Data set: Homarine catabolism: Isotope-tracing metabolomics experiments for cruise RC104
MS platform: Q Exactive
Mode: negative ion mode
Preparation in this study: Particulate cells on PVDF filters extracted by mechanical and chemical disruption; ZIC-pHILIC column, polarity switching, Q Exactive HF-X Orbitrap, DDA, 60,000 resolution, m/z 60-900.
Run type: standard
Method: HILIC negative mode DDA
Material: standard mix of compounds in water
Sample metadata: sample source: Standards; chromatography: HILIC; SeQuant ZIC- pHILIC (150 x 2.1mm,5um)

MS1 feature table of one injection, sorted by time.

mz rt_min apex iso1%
115.0025 3.88 1.4e4 -
169.0510 3.88 1.2e4 -
313.0901 3.90 2.3e4 -
165.1106 3.92 2.2e4 -
61.0017 3.94 1.1e4 -
246.9295 3.94 1.1e4 -
62.9992 3.96 1.3e4 -
114.9005 3.96 1.1e4 -
212.0173 3.98 3.7e4 -
107.0490 3.98 1.3e4 -
61.0205 3.98 1.2e4 -
141.0003 4.01 6.7e4 -
170.9960 4.01 1.0e4 -
132.8667 4.03 1.3e4 -
99.0551 4.03 1.2e4 -
212.1321 4.06 3.6e4 -
211.9131 4.08 1.8e4 -
216.0759 4.08 1.1e4 -
164.0820 4.09 1.9e4 -
61.0032 4.09 1.6e4 -
199.0731 4.09 1.4e4 -
182.9306 4.09 1.4e4 -
113.0596 4.11 5.6e4 -
172.0620 4.11 3.5e4 -
118.0035 4.11 3.3e4 -
107.9330 4.11 1.1e4 -
211.0665 4.13 1.6e4 -
474.2855 4.13 1.3e4 -
61.0163 4.16 6.4e4 -
156.9955 4.16 1.7e4 -
273.9169 4.16 1.5e4 -
211.2802 4.18 4.6e4 -
198.9538 4.18 2.1e4 -
248.9731 4.18 1.7e4 -
185.0447 4.21 4.8e4 -
203.0555 4.21 2.2e4 -
175.0617 4.23 5.4e4 -
108.0385 4.23 2.6e4 -
187.0619 4.23 2.6e4 -
89.0132 4.23 2.3e4 -
